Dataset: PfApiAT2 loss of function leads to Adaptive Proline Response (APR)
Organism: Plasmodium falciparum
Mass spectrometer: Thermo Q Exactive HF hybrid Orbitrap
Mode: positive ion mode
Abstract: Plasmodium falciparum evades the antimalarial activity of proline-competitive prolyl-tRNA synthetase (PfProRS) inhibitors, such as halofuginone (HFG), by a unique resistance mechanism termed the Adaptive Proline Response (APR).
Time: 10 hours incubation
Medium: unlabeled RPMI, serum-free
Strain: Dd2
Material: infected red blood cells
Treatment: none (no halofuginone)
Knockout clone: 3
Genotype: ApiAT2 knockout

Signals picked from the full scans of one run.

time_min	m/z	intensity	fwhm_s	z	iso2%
13.96	658.784	5.4e5	4	-	-
13.96	658.480	4.7e5	2	-	-
13.96	754.500	2.9e5	1	-	-
13.96	797.681	2.7e5	3	-	-
13.96	686.042	2.2e5	2	-	-
13.96	722.240	6.1e5	2	-	-
13.96	754.448	6.0e5	1	-	-
13.96	719.190	5.1e5	2	-	-
13.96	794.113	5.0e5	5	-	-
13.96	757.749	5.0e5	6	-	-
13.96	687.818	3.3e5	2	-	-
13.96	740.073	3.1e5	2	-	-
13.97	756.688	6.6e5	3	-	-
13.97	795.733	3.3e5	3	-	-
13.97	791.627	2.2e5	1	-	-
13.97	796.840	1.5e6	8	-	-
13.97	658.653	9.7e5	1	-	-
13.97	757.649	7.7e5	1	1	-
13.97	718.518	6.0e5	1	-	-
13.97	722.474	5.3e5	1	-	-
13.97	631.252	4.3e5	4	-	-
13.97	796.576	3.4e5	4	-	-
13.97	792.067	2.9e5	4	-	-
13.97	754.008	2.5e5	2	-	-
13.98	756.496	1.3e6	2	-	-
13.98	796.208	1.1e6	2	-	-
13.98	756.545	1.1e6	2	-	-
13.98	794.163	7.1e5	2	-	-
13.98	796.102	5.3e5	5	-	-
13.98	794.050	4.1e5	3	-	-
13.98	631.293	4.0e5	6	-	-
13.98	658.916	4.0e5	3	-	-
13.98	755.247	3.8e5	10	-	-
13.98	799.051	3.6e5	2	-	-
13.98	760.045	3.5e5	2	-	-
13.98	718.476	2.9e5	4	-	-
13.98	795.569	2.9e5	4	-	-
13.98	755.549	2.6e5	4	-	-
13.98	688.955	2.2e5	2	-	-
13.98	689.590	2.1e5	2	-	-
13.98	795.316	4.9e5	1	-	-
13.98	793.155	4.1e5	5	-	-
13.98	688.002	2.3e5	2	-	-
13.99	721.573	1.2e6	2	-	-
13.99	794.266	8.9e5	2	1	-
13.99	688.273	8.2e5	2	-	-
13.99	798.209	6.8e5	7	-	-
13.99	720.953	6.8e5	1	-	-
13.99	794.891	4.5e5	2	-	-
13.99	718.428	4.4e5	3	-	-
13.99	756.250	3.8e5	2	2	-
13.99	796.525	3.2e5	6	-	-
13.99	755.797	3.1e5	7	-	-
13.99	687.909	2.9e5	3	-	-
13.99	793.417	2.8e5	2	-	-
13.99	798.579	2.7e5	1	-	-
13.99	791.363	2.6e5	4	-	-
13.99	798.995	2.5e5	1	-	-
13.99	754.251	2.4e5	3	-	-
13.99	795.105	2.3e5	2	-	-
13.99	687.546	2.1e5	2	-	-
13.99	794.214	8.3e5	6	-	-
13.99	722.192	6.6e5	2	-	-
13.99	794.839	5.4e5	2	-	-
13.99	720.380	4.7e5	6	-	-
13.99	722.288	4.6e5	3	-	-
13.99	720.284	4.1e5	2	-	-
13.99	756.732	4.1e5	1	-	-
13.99	759.347	2.7e5	4	-	-
13.99	690.228	2.6e5	2	-	-
13.99	791.522	2.5e5	1	-	-
13.99	794.735	4.7e5	2	-	-
13.99	718.282	4.5e5	4	-	-
13.99	754.547	4.3e5	4	-	-
13.99	758.197	4.1e5	4	-	-
13.99	718.568	3.1e5	3	-	-
13.99	759.248	3.0e5	3	-	-
13.99	718.994	2.9e5	3	-	-
13.99	718.381	2.6e5	3	-	-
14.00	719.142	6.9e5	7	-	-
14.00	794.623	6.3e5	2	-	-
14.00	798.472	5.0e5	11	-	-
14.00	720.666	4.2e5	3	-	-
14.00	631.084	3.5e5	5	-	-
14.00	722.951	2.4e5	2	-	-
14.00	721.000	1.0e6	5	-	-
14.00	756.399	7.3e5	2	-	-
14.00	796.262	5.8e5	3	-	-
14.00	797.579	3.6e5	5	-	-
14.00	752.700	2.4e5	4	-	-
14.01	658.567	1.2e6	2	-	-
14.01	721.047	9.6e5	6	-	-
14.01	688.318	7.4e5	2	-	-
14.01	754.296	4.8e5	6	-	-
14.01	753.549	4.3e5	3	-	-
14.01	799.944	4.1e5	2	-	-
14.01	793.361	3.6e5	3	-	-
14.01	797.945	3.6e5	3	-	-
14.01	722.473	3.5e5	2	-	-
14.01	795.367	3.5e5	4	-	-
14.01	687.771	3.5e5	4	-	-
14.01	793.260	3.1e5	5	-	-
14.01	754.745	2.9e5	5	-	-
14.01	688.364	1.0e6	1	-	-
14.01	794.468	8.5e5	5	-	-
14.01	756.449	7.5e5	3	-	-
14.01	798.315	5.2e5	2	-	-
14.01	758.448	4.7e5	7	-	-
14.01	798.525	3.9e5	4	-	-
14.01	687.679	3.7e5	1	-	-
14.01	687.636	3.5e5	4	-	-
14.01	754.913	3.0e5	2	-	-
14.01	719.283	2.9e5	3	3	-
14.01	758.853	2.9e5	3	-	-
14.01	717.955	2.4e5	1	-	-
14.02	796.316	9.3e5	2	-	-
14.02	756.347	8.1e5	2	-	-
14.02	756.641	7.2e5	11	-	-
14.02	755.149	5.7e5	4	-	-
14.02	719.045	4.6e5	2	3	-
14.02	793.516	3.2e5	5	-	-
14.02	754.495	3.1e5	2	-	-
14.02	755.899	2.7e5	3	-	-
14.02	719.758	2.7e5	3	-	-
14.02	723.904	2.5e5	2	-	-
14.02	754.196	2.2e5	2	-	-
14.02	718.710	2.1e5	3	-	-
14.02	688.409	1.2e6	9	-	-
14.02	794.366	1.1e6	2	-	-
14.02	658.697	7.1e5	5	-	-
14.02	757.701	5.5e5	2	-	-
14.02	754.446	5.4e5	3	-	-
14.02	758.498	4.6e5	4	-	-
14.02	720.385	2.9e5	1	-	-
14.02	793.569	2.6e5	3	-	-
14.02	795.996	2.6e5	4	-	-
14.02	755.500	2.6e5	2	-	-
14.02	796.046	2.5e5	2	-	-
14.02	752.094	2.4e5	4	-	-
14.02	719.182	2.4e5	3	-	-
14.02	143.997	2.2e5	2	-	-
14.03	794.418	1.1e6	3	-	-
14.03	797.419	9.3e5	3	-	-
14.03	658.653	8.7e5	3	-	-
14.03	758.549	8.0e5	1	-	-
14.03	755.049	7.5e5	3	-	-
14.03	720.517	3.8e5	3	-	-
14.03	689.454	3.6e5	2	-	-
14.03	756.798	2.7e5	2	-	-
14.03	688.910	2.6e5	2	-	-
14.03	756.192	2.3e5	2	-	-
14.03	688.728	1.3e6	1	-	-
14.03	797.474	8.6e5	2	-	-
14.03	658.870	4.9e5	5	-	-
14.03	758.148	3.7e5	3	-	-
14.03	794.893	5.2e5	1	-	-
14.03	755.993	3.3e5	2	-	-
14.03	685.908	2.1e5	2	2	-
14.04	758.248	6.1e5	2	-	-
14.04	794.728	6.0e5	1	1	-
14.04	793.994	4.9e5	7	-	-
14.04	720.238	3.9e5	2	-	-
14.04	722.094	3.9e5	1	-	-
14.04	718.617	3.7e5	3	-	-
14.04	759.893	2.6e5	3	-	-
14.04	791.419	2.2e5	3	-	-
14.04	720.334	6.1e5	5	-	-
14.04	759.348	3.8e5	2	-	-
14.04	758.700	3.8e5	3	-	-
14.04	795.103	2.9e5	2	-	-
14.04	793.676	2.9e5	6	-	-
14.05	794.317	1.0e6	5	1	-
14.05	754.399	4.2e5	2	1	-
14.05	720.667	3.8e5	2	-	-
14.05	796.680	3.3e5	3	1	-
14.05	797.633	3.3e5	9	-	-
14.05	687.684	3.2e5	3	-	-
14.05	719.478	2.4e5	4	-	-
14.05	793.631	2.3e5	5	-	-
14.05	658.523	5.5e5	2	-	-
14.05	756.948	5.0e5	3	-	-
14.05	794.787	4.6e5	6	-	-
14.05	794.996	4.1e5	1	-	-
14.05	718.425	3.4e5	2	-	-
14.05	791.309	3.3e5	2	-	-
14.05	752.448	3.2e5	2	-	-
14.05	756.050	3.1e5	3	-	-
14.05	723.094	2.2e5	3	-	-
14.06	688.545	1.6e6	6	-	-
14.06	757.700	7.3e5	2	-	-
14.06	658.740	6.4e5	5	-	-
14.06	796.368	6.3e5	4	-	-
14.06	798.264	6.2e5	2	-	-
14.06	687.956	4.9e5	4	-	-
14.06	756.297	4.3e5	4	2	-
14.06	687.820	3.9e5	3	-	-
14.06	754.595	3.6e5	2	2	-
14.06	688.272	3.4e5	2	-	-
14.06	756.248	2.2e5	2	-	-
14.06	688.820	7.1e5	2	-	-
